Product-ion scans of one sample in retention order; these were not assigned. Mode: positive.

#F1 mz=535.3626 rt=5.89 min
133.089|4.6
166.085|5.4
220.130|4.6
243.183|5.1
289.162|4.8
346.146|4.1
365.148|6.4
414.166|4.0
419.177|5.6
479.296|4.6
491.306|4.8
503.041|4.5
505.188|4.6
532.363|8.8
533.280|5.4
533.344|41.1
533.858|6.7
535.358|100.0

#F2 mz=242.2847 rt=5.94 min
85.100|10.1
97.030|3.8
116.983|5.4
132.955|3.8
135.083|5.6
178.960|4.2
196.110|3.8
222.141|5.0
223.177|3.4
223.208|7.3
230.005|5.2
242.286|100.0

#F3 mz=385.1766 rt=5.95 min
91.054|59.0
117.063|59.0
157.102|66.7
171.025|59.0
234.196|69.2
243.124|66.7
243.173|79.5
280.083|61.6
313.975|61.6
317.235|66.7
319.187|61.6
341.002|64.1
341.216|66.7
359.152|92.3
361.225|100.0
381.224|92.3
383.272|61.6
383.351|71.8

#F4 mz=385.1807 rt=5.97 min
124.998|7.4
132.101|7.0
133.066|6.4
168.934|8.0
189.049|10.4
199.110|7.4
242.232|9.4
251.215|7.7
261.062|8.4
262.059|7.7
333.327|7.0
342.211|8.0
347.235|8.4
360.229|5.7
373.959|6.0
374.184|6.4
383.293|6.7
385.180|100.0

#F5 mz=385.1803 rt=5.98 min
96.992|5.4
106.045|6.3
120.030|4.6
120.087|6.3
171.104|4.4
183.050|6.7
184.075|4.2
217.194|5.0
307.177|6.5
323.031|7.1
337.223|6.0
351.027|4.6
353.116|5.2
355.221|12.9
360.225|6.3
381.200|5.4
383.314|4.4
385.180|100.0

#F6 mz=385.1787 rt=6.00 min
155.075|4.0
159.122|6.3
171.009|5.5
179.163|5.3
179.217|5.0
185.003|4.5
197.133|7.8
220.041|6.0
297.003|8.5
303.170|6.3
359.226|9.3
360.216|7.8
361.224|5.8
373.246|4.3
381.200|7.3
383.262|11.3
383.324|9.0
385.180|100.0

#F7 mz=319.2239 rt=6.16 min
123.067|1.5
124.070|2.3
151.103|2.0
172.100|2.2
201.043|2.0
209.069|1.5
234.841|2.3
236.167|2.6
256.216|2.2
263.081|2.7
274.255|1.7
279.015|2.7
296.697|2.3
317.215|1.6
319.226|100.0

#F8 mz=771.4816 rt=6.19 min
133.087|8.0
149.056|9.3
157.084|8.3
245.145|8.7
268.191|10.3
278.154|10.7
319.171|8.3
372.738|10.3
460.774|10.0
487.087|8.3
582.782|8.7
652.296|9.3
684.933|10.3
685.309|10.0
685.382|9.3
695.369|8.0
768.462|12.0
771.486|100.0

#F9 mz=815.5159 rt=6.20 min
247.212|4.4
364.683|5.4
430.165|4.9
449.175|4.1
501.323|5.4
529.349|4.9
587.848|4.4
605.725|4.2
646.881|5.6
647.109|4.6
654.221|4.2
774.439|5.1
811.544|5.3
812.470|7.0
812.581|5.8
813.451|6.3
813.510|5.6
815.514|100.0

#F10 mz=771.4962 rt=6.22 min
117.068|6.7
139.112|6.2
179.016|6.5
185.076|8.7
225.142|7.0
315.195|6.5
331.160|7.2
426.316|7.0
432.161|7.0
463.014|7.2
554.256|8.2
648.145|8.0
673.003|7.5
686.405|9.0
752.450|6.7
757.335|7.7
768.492|7.0
771.486|100.0

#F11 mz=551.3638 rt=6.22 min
145.021|37.9
161.105|43.1
221.138|100.0
258.158|55.1
305.184|48.2
315.223|43.1
347.216|51.7
371.211|63.8
398.060|39.6
419.723|37.9
453.338|44.8
530.300|39.6
548.357|51.7
548.432|41.4
548.675|39.6
549.247|58.6
549.382|39.6
549.655|53.4

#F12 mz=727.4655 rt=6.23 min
89.055|8.1
184.076|7.5
286.203|10.3
290.057|8.9
435.255|8.6
448.765|9.2
448.923|7.8
455.241|8.9
471.166|14.2
488.691|7.8
641.355|13.3
648.236|10.6
671.321|8.6
690.407|7.8
723.483|8.3
725.382|8.6
725.450|11.7
727.465|100.0

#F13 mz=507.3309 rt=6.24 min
79.054|3.4
83.021|4.7
211.152|5.4
223.129|5.2
231.081|3.8
251.079|3.6
255.152|5.2
284.164|3.9
306.911|4.1
311.151|3.8
349.183|3.8
352.183|3.8
416.187|10.2
422.226|5.4
438.180|3.6
452.711|4.4
453.034|6.1
507.327|100.0

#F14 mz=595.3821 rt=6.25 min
113.044|5.4
135.003|4.7
144.985|4.9
157.089|6.0
163.114|7.0
173.117|4.7
177.112|5.3
250.976|4.4
349.197|4.9
431.699|4.6
434.703|5.3
475.732|4.7
493.802|4.9
526.504|4.7
592.403|4.6
593.316|7.2
593.363|7.6
595.380|100.0

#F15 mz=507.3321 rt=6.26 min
149.134|2.8
159.122|3.0
162.141|3.2
165.164|3.7
254.141|4.1
333.177|2.5
367.296|2.6
421.220|3.8
434.192|2.6
448.293|2.6
466.202|2.6
487.313|3.7
504.372|2.7
504.897|3.4
505.234|4.1
505.274|3.8
505.307|3.9
507.328|100.0

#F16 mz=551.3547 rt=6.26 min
125.061|6.4
188.065|6.4
217.064|5.5
217.155|5.1
232.136|4.7
244.072|6.8
246.024|4.7
292.233|7.0
309.265|5.3
330.086|6.4
343.213|5.3
415.235|4.7
433.195|4.9
455.971|4.7
465.249|9.8
499.338|5.3
549.336|17.2
551.359|100.0

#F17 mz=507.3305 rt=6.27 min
149.059|3.4
171.066|3.0
177.111|2.9
184.070|3.2
187.149|3.4
199.124|3.2
242.966|2.8
361.228|2.7
440.236|2.6
441.059|3.2
441.404|4.0
449.244|2.6
456.207|2.7
465.253|2.7
495.212|4.0
505.308|2.7
505.346|3.2
507.329|100.0

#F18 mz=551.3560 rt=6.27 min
185.072|4.6
199.093|4.5
200.106|4.5
203.178|5.0
253.047|5.0
276.050|6.3
292.229|4.5
321.243|5.1
370.719|6.5
385.257|4.8
387.234|4.5
431.293|4.8
459.041|5.8
465.247|5.3
465.282|7.5
509.653|4.6
531.406|5.5
551.358|100.0

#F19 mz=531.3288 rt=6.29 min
89.060|5.3
101.062|7.5
151.151|6.3
159.122|9.1
177.117|5.3
187.151|5.5
239.132|5.5
264.132|6.5
285.104|5.9
403.655|5.3
413.196|6.1
425.254|5.7
427.707|5.9
506.762|6.7
513.283|5.9
529.239|7.9
529.352|9.5
531.328|100.0

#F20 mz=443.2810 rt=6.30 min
113.095|9.6
135.080|8.7
174.145|8.7
205.056|11.6
251.169|9.6
269.116|9.0
296.223|9.6
338.208|10.9
379.340|10.3
395.213|11.3
407.341|10.6
421.472|9.6
425.116|9.0
439.852|10.3
441.230|14.1
441.296|18.3
441.330|16.1
443.276|100.0

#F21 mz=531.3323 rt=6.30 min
90.062|7.1
171.119|9.4
193.161|8.4
237.018|9.1
247.131|7.8
286.189|7.8
306.145|7.5
366.189|7.8
366.933|10.1
373.215|10.4
408.158|12.0
422.673|7.5
465.273|8.1
522.324|10.7
523.878|11.7
527.296|8.8
529.356|13.3
531.332|100.0

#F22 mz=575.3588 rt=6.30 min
133.092|16.0
251.016|8.2
279.098|11.8
348.843|8.8
353.224|11.2
361.046|7.6
376.003|7.9
376.197|8.2
389.977|8.2
401.232|10.3
407.335|9.7
417.285|9.1
494.541|10.0
522.563|8.5
564.622|12.4
573.325|12.7
573.381|8.8
575.352|100.0

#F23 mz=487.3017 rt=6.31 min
133.103|9.6
137.101|8.2
161.095|7.4
182.108|7.2
232.141|7.7
236.140|8.0
272.946|7.2
291.231|7.4
344.052|8.2
360.207|6.9
387.778|8.5
410.204|6.9
414.284|12.8
430.186|9.3
441.292|8.2
484.297|7.2
485.329|13.0
487.305|100.0

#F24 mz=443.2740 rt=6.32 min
115.048|6.2
121.104|7.8
125.065|9.5
125.097|9.2
166.095|6.4
171.116|8.7
203.116|7.6
213.127|6.4
227.181|6.2
386.222|7.8
395.146|6.2
395.227|11.5
396.329|10.1
412.251|7.3
422.233|6.7
441.218|6.7
441.379|9.0
443.278|100.0

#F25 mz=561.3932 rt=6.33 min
208.160|9.4
269.121|4.5
279.037|5.7
401.211|7.5
409.243|5.3
412.211|4.7
471.277|5.5
489.043|5.3
493.152|4.7
495.232|4.5
499.383|5.1
507.171|4.7
551.641|10.0
558.836|5.3
559.006|6.5
559.072|5.1
559.338|6.9
561.393|100.0

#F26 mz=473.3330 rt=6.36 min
101.069|11.5
102.056|11.5
133.094|10.1
149.131|10.8
195.014|9.0
211.092|9.0
226.093|13.5
242.137|11.1
259.169|9.4
275.166|10.8
282.184|12.8
305.270|10.4
325.713|9.7
435.328|9.7
470.395|12.5
471.232|9.4
471.309|16.0
473.338|100.0

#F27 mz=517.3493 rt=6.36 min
85.094|71.1
123.115|46.7
141.166|46.7
147.079|100.0
155.986|51.1
180.106|68.9
250.016|46.7
259.181|75.6
267.088|48.9
285.131|57.8
354.382|88.9
454.168|48.9
470.242|62.2
479.120|51.1
497.347|55.6
515.260|64.4
515.324|80.0
515.357|57.8

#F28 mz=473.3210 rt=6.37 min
86.105|5.6
108.086|4.9
125.099|6.4
133.073|5.6
149.135|7.1
213.148|5.2
401.684|6.4
405.265|5.1
431.026|5.2
444.202|6.2
455.353|7.5
463.250|6.6
464.275|7.1
471.250|6.4
471.294|6.2
471.318|7.5
471.364|6.7
473.322|100.0

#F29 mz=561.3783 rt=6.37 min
90.063|8.2
189.118|7.3
203.107|7.3
216.047|7.9
266.094|7.9
291.096|6.7
329.248|8.5
355.245|8.5
361.180|7.9
435.122|6.7
447.147|9.1
468.380|7.3
498.191|7.3
498.956|7.0
536.194|8.5
545.281|7.0
558.847|9.4
561.382|100.0

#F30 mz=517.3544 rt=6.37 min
105.066|63.6
119.084|75.0
135.105|56.8
151.104|61.3
221.175|77.2
293.056|70.4
299.145|61.3
314.269|59.1
314.292|100.0
349.179|65.9
353.206|61.3
412.697|65.9
449.269|63.6
477.309|61.3
495.004|75.0
498.210|59.1
515.264|79.5
515.371|61.3

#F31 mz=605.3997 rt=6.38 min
161.135|8.6
184.084|8.0
319.193|8.3
339.186|11.7
349.126|7.4
355.898|6.8
358.674|7.4
391.214|6.8
423.365|6.8
433.741|9.8
443.340|8.6
486.130|8.6
530.664|9.8
541.197|6.8
583.019|6.8
602.860|7.1
603.377|14.7
605.404|100.0

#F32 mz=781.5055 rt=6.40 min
226.136|4.7
235.107|8.0
331.187|5.4
337.024|6.0
347.179|4.7
487.335|6.4
510.230|5.4
516.919|4.9
528.328|5.4
571.206|5.3
619.692|4.9
678.331|4.7
711.338|5.4
720.091|5.3
777.459|5.4
779.440|15.8
779.509|5.6
781.509|100.0

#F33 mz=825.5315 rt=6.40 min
89.058|9.2
201.127|6.7
265.899|9.2
284.151|9.8
319.109|7.8
331.218|8.4
335.195|7.6
337.186|6.2
409.219|7.3
425.297|7.6
488.380|7.6
503.772|7.0
544.237|8.1
571.000|6.7
653.298|9.0
685.012|9.0
823.491|9.8
825.538|100.0

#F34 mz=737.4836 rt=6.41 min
87.041|6.5
185.083|7.0
218.032|6.7
253.109|6.7
284.208|5.9
350.205|5.6
392.132|5.6
429.253|9.4
530.337|12.6
600.306|6.2
630.188|7.0
662.216|5.6
700.402|7.8
733.593|6.5
734.489|5.9
735.401|9.4
735.466|7.5
737.492|100.0

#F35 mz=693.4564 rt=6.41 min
172.881|4.1
228.136|7.0
243.127|6.4
261.044|3.9
323.125|5.5
340.143|4.7
347.276|6.4
425.200|4.1
440.971|6.4
459.012|6.1
542.707|5.4
622.043|4.3
651.386|4.8
659.111|4.3
679.355|4.5
691.363|7.9
691.398|15.9
693.457|100.0

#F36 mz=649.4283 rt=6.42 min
112.987|15.2
229.120|17.9
245.046|17.2
303.046|22.1
313.097|24.1
363.005|31.0
372.128|15.9
388.251|16.5
402.106|15.2
413.387|20.0
483.369|22.8
486.652|18.6
496.344|15.2
571.654|15.9
604.133|20.0
646.424|28.3
647.365|37.9
647.415|100.0

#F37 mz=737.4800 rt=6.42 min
137.138|6.0
177.100|5.3
227.147|6.5
230.158|4.9
244.954|5.8
265.031|7.9
266.909|5.1
321.239|6.9
430.146|5.1
450.321|5.1
548.348|6.9
556.426|6.2
587.744|5.3
625.247|7.6
668.840|10.7
735.403|16.4
735.511|5.1
737.483|100.0

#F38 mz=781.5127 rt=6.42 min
190.018|9.0
193.042|4.5
250.113|4.5
303.144|6.1
337.909|5.1
349.204|4.5
392.924|4.7
437.004|4.5
451.311|5.5
452.958|5.1
466.300|5.7
486.237|8.0
557.277|4.7
722.344|5.9
759.553|4.7
779.435|5.1
779.541|4.9
781.507|100.0

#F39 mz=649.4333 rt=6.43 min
87.046|3.7
90.066|4.2
277.171|3.9
279.158|4.6
287.031|4.5
307.154|3.7
329.306|4.8
350.233|5.1
442.722|4.1
467.342|5.2
483.253|3.7
497.332|4.2
509.022|4.9
563.291|3.9
564.995|5.4
647.354|9.3
647.407|30.8
649.436|100.0

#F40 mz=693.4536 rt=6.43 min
147.086|7.9
171.072|8.2
184.077|16.1
230.979|9.7
238.129|8.2
252.173|7.6
252.199|7.6
275.127|8.5
302.189|8.5
313.242|7.9
340.302|8.8
351.203|13.6
458.176|8.5
509.058|9.7
690.368|9.1
691.367|19.4
691.436|17.3
693.456|100.0

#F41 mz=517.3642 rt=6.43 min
89.057|7.8
107.045|6.9
111.120|6.9
127.099|14.6
231.025|8.1
241.146|17.9
243.174|9.0
255.141|8.1
268.128|8.1
291.162|6.9
351.181|7.2
389.135|8.4
423.003|10.7
459.228|9.9
514.293|6.6
515.319|7.8
515.351|8.1
517.359|100.0

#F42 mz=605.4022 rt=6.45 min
135.081|4.6
197.135|4.6
211.101|8.2
292.167|4.9
352.076|4.8
355.009|6.5
484.369|5.1
498.389|6.3
517.441|4.9
535.016|5.1
556.139|5.1
582.923|5.3
585.345|4.9
602.343|5.9
602.374|7.6
603.323|6.7
603.382|7.0
605.409|100.0

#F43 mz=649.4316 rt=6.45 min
149.131|3.9
152.152|3.8
173.078|3.3
188.118|5.1
255.053|3.6
276.155|4.6
350.275|4.2
355.214|3.8
375.045|3.5
399.672|4.3
543.379|3.6
564.675|4.2
568.450|5.6
646.393|4.9
646.917|4.3
647.338|5.8
647.418|20.6
649.427|100.0

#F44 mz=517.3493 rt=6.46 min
121.101|2.7
145.050|2.3
170.081|3.3
185.972|2.3
188.131|2.3
268.953|3.2
397.237|2.6
443.367|2.5
455.125|2.3
462.220|2.2
475.350|2.8
478.144|2.5
497.339|2.5
498.358|2.5
515.224|4.2
515.369|3.3
515.393|4.8
517.350|100.0

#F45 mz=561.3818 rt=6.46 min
109.060|3.6
123.041|3.3
164.050|5.5
165.066|4.6
223.093|4.2
241.195|4.8
375.190|3.9
390.247|4.8
399.364|4.0
404.229|6.3
447.298|3.7
488.119|3.7
499.100|3.4
547.307|3.9
559.315|5.1
559.348|8.8
559.391|6.6
561.376|100.0

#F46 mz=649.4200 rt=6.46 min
213.141|26.1
221.082|26.1
315.195|28.3
318.136|29.4
329.941|34.8
342.230|38.1
350.857|23.9
426.348|33.7
460.380|37.0
462.301|26.1
463.317|37.0
510.226|33.7
521.260|39.1
596.774|25.0
619.393|25.0
646.927|28.3
647.340|100.0
647.417|100.0

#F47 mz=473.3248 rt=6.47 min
95.085|6.0
117.087|5.2
149.097|10.1
168.106|4.7
200.936|4.3
214.179|5.0
214.924|5.4
233.196|4.7
240.917|5.6
259.057|4.7
259.172|4.3
320.933|5.0
327.272|11.4
435.331|4.5
446.209|5.8
455.363|7.5
470.771|4.5
473.328|100.0

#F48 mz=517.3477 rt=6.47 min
123.115|59.6
133.086|53.2
169.063|53.2
194.145|51.1
234.976|55.3
242.104|72.3
268.049|70.2
314.699|55.3
371.102|59.6
397.306|53.2
410.227|55.3
411.236|53.2
473.154|59.6
483.302|72.3
485.261|66.0
489.799|72.3
514.303|68.1
515.367|100.0

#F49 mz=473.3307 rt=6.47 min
105.073|6.4
139.116|3.9
149.138|4.3
171.113|4.1
172.060|3.9
173.129|5.6
189.042|6.6
226.074|5.6
315.154|4.3
323.247|6.4
343.193|5.4
377.019|5.8
392.882|5.2
397.206|5.4
427.338|4.3
428.330|4.9
471.349|3.9
473.329|100.0

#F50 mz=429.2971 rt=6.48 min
135.081|57.1
141.163|42.9
254.274|48.2
259.203|46.5
269.182|53.6
274.178|44.7
296.075|48.2
304.129|60.7
313.219|44.7
315.082|51.8
337.684|58.9
345.240|53.6
392.278|50.0
413.365|42.9
427.265|53.6
427.298|46.5
427.350|100.0
427.774|46.5

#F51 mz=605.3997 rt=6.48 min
80.950|7.4
117.090|6.5
185.049|5.8
187.079|7.4
260.962|6.7
264.169|7.4
274.166|8.4
299.930|5.8
317.126|13.0
321.240|5.8
351.195|9.4
374.435|6.2
399.359|5.8
545.344|6.5
580.355|6.2
601.013|5.8
603.861|10.6
605.405|100.0

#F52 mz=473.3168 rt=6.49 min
127.075|47.4
141.044|54.4
151.113|52.6
157.100|45.6
161.139|64.9
193.083|64.9
203.185|43.9
211.064|43.9
271.181|50.8
293.215|50.8
299.150|54.4
394.097|47.4
427.285|45.6
453.269|47.4
455.247|50.8
455.713|61.4
456.348|100.0
470.279|85.9

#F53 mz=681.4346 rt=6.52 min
97.010|7.2
163.108|8.5
184.076|6.9
223.093|7.2
237.099|7.6
249.108|7.9
307.011|6.9
309.297|9.7
355.211|7.9
367.169|8.5
521.372|9.4
532.362|7.9
547.287|9.7
589.434|7.9
665.400|6.9
678.209|8.8
679.398|13.5
681.433|100.0

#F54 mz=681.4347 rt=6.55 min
136.082|7.3
151.114|7.0
344.231|7.6
371.900|7.3
387.269|11.0
436.257|7.6
447.151|7.6
451.246|7.0
481.277|7.3
482.320|7.0
493.323|7.9
564.352|6.7
635.401|9.6
645.448|7.6
661.645|6.7
661.881|6.7
678.431|10.7
681.435|100.0

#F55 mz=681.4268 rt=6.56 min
107.085|5.3
134.101|5.1
184.068|6.5
186.093|5.5
232.132|5.5
279.141|7.4
307.209|6.5
313.275|5.5
321.237|5.1
441.952|5.1
482.261|6.9
493.305|6.2
531.308|5.1
539.357|9.7
649.095|6.2
678.414|7.9
679.278|7.9
681.433|100.0

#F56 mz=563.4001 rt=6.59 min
80.057|8.7
133.085|7.7
183.086|10.2
271.131|7.1
375.299|9.6
383.333|100.0
384.334|39.0
401.338|7.7
460.982|8.4
475.385|7.1
490.041|8.4
517.794|16.1
524.170|9.3
537.260|7.1
560.376|13.6
561.346|11.8
561.377|11.1
563.401|16.7

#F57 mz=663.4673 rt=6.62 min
171.116|7.5
175.100|8.8
184.044|8.1
184.077|24.1
192.968|9.7
310.084|8.1
317.209|8.4
334.228|7.2
413.188|11.2
461.268|7.8
470.416|7.2
496.101|7.8
577.360|7.2
594.370|8.8
622.056|11.9
661.393|25.9
661.484|8.1
663.468|100.0

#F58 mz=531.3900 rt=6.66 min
85.064|4.7
89.059|9.1
109.068|5.1
125.123|5.1
149.138|5.6
187.114|5.8
253.143|4.7
255.974|5.1
272.303|5.1
360.269|5.6
367.720|9.4
388.897|6.2
397.264|5.1
458.727|5.4
483.070|5.6
498.759|4.9
529.288|5.1
531.383|100.0

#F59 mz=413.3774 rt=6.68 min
95.088|12.0
105.071|7.6
131.084|7.3
171.994|7.8
213.171|7.6
245.068|9.1
253.199|7.8
271.254|8.1
279.243|7.8
287.228|16.7
308.978|8.6
311.268|7.8
340.393|9.4
341.316|10.7
358.216|8.1
395.363|47.0
411.365|10.2
413.382|100.0

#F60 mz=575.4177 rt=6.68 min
115.040|4.8
144.077|4.2
159.118|5.5
187.150|6.8
192.075|4.2
274.178|4.5
289.294|4.3
353.104|5.5
359.686|4.3
381.294|5.7
395.363|5.2
413.375|26.0
414.378|6.8
416.346|4.3
477.347|4.5
481.268|4.2
549.303|4.0
575.413|100.0

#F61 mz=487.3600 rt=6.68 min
109.065|6.7
111.090|8.9
123.077|6.2
203.166|7.7
209.116|5.5
214.161|5.7
234.974|6.5
249.170|6.7
283.264|5.5
319.226|6.5
323.023|6.2
325.248|6.2
435.214|10.4
469.340|8.2
475.013|7.2
484.331|9.2
485.325|11.9
487.362|100.0

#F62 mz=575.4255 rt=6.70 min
131.082|15.6
254.141|16.7
259.202|15.0
296.190|13.9
318.205|19.4
395.364|28.3
401.228|15.6
407.274|16.1
407.925|17.2
413.377|100.0
414.380|62.2
434.301|18.9
493.345|15.0
503.412|16.1
510.052|19.4
555.362|18.3
573.375|19.4
573.430|26.1

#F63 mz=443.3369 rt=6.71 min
81.067|5.1
135.079|5.7
165.073|5.3
176.176|5.3
181.084|5.3
203.139|5.7
207.065|5.7
215.115|7.1
265.198|5.5
296.035|5.5
312.973|6.1
336.931|4.9
343.354|5.3
377.347|6.1
378.875|6.3
397.290|5.7
399.199|6.1
443.336|100.0

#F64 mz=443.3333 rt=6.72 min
124.991|4.7
133.096|9.4
177.119|6.5
191.188|7.3
202.151|4.7
203.143|4.9
208.212|4.7
255.217|4.7
261.231|4.9
283.032|5.1
315.234|6.3
377.191|6.3
397.323|7.1
407.338|7.9
411.383|6.7
424.749|6.1
441.329|4.9
443.337|100.0

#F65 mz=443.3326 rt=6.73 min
99.081|6.6
123.116|10.6
125.100|6.3
135.076|7.6
135.116|6.3
149.130|7.3
205.195|6.6
219.187|8.6
239.029|7.8
254.086|8.3
257.132|6.3
269.207|10.4
293.197|7.3
299.257|10.4
332.164|7.1
425.380|7.6
440.802|6.8
443.336|100.0

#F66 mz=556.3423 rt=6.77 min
117.087|8.3
133.102|6.8
135.115|8.6
145.095|8.3
166.089|15.1
210.115|7.4
271.149|6.8
295.163|8.0
308.049|11.3
327.708|6.5
484.034|7.4
488.807|7.4
517.354|6.5
522.424|12.5
553.339|7.4
553.377|7.1
553.829|9.2
556.342|100.0

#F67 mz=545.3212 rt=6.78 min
125.131|6.3
155.097|6.1
177.112|9.8
267.130|5.7
276.155|6.1
285.243|5.7
295.235|5.3
315.073|5.7
483.400|5.3
504.247|5.3
509.347|5.7
525.238|7.9
534.335|11.8
534.828|6.3
542.297|9.0
542.927|6.8
543.379|7.9
545.324|100.0

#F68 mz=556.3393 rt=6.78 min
186.997|8.3
191.089|7.6
210.118|8.6
263.126|14.6
265.105|8.3
272.110|10.3
279.171|8.3
295.156|8.6
327.196|7.3
382.770|12.2
397.351|7.6
469.032|10.3
476.104|8.3
510.321|7.9
525.380|8.9
529.382|9.3
553.328|11.6
556.342|100.0

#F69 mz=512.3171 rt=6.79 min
89.060|29.7
95.090|7.7
125.093|8.0
155.096|9.5
166.088|8.9
173.150|9.8
184.070|8.0
188.103|8.0
205.047|12.2
206.151|9.8
251.018|8.3
467.312|11.3
480.264|8.3
492.427|9.5
509.324|42.1
509.850|9.8
510.325|30.6
512.312|100.0

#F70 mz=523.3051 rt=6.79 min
108.072|12.2
124.080|11.1
133.091|11.8
147.087|11.1
161.095|10.4
166.080|11.5
177.111|9.7
239.151|10.4
247.127|12.5
307.265|9.0
313.164|10.1
315.081|9.7
391.187|8.7
429.246|8.7
495.241|8.7
520.382|10.4
521.264|11.8
523.306|100.0

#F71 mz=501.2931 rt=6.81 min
83.087|9.5
89.059|9.0
124.086|9.8
133.083|10.1
145.105|8.4
159.119|7.5
199.124|9.5
204.076|6.6
209.136|7.2
210.119|6.6
360.120|11.0
368.836|7.8
451.209|7.5
493.820|7.2
498.285|9.2
499.369|7.5
499.784|8.4
501.293|100.0

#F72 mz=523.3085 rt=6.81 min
80.054|7.1
89.057|7.4
158.998|7.1
199.040|6.5
203.109|7.4
205.122|6.5
210.122|12.5
231.060|8.3
347.272|7.1
372.237|13.4
387.339|6.8
478.266|6.5
481.121|6.8
483.395|7.4
484.316|6.5
506.187|6.5
512.336|14.5
523.304|100.0

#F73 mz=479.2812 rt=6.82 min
89.060|7.7
133.066|7.2
133.084|9.9
155.103|9.6
159.113|7.5
177.111|6.7
212.137|6.7
223.061|15.7
254.127|8.0
355.084|7.2
364.191|9.9
393.758|9.3
397.322|8.8
420.239|11.7
444.445|9.3
477.282|12.0
477.350|7.7
479.281|100.0

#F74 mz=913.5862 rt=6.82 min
97.101|4.2
131.093|4.2
142.091|4.0
199.154|4.9
210.935|4.9
219.138|4.2
387.252|5.4
421.242|4.0
473.241|4.2
513.895|4.7
544.387|4.7
551.313|3.9
638.227|4.0
645.451|3.9
672.312|4.7
892.813|4.2
910.561|6.4
913.589|100.0
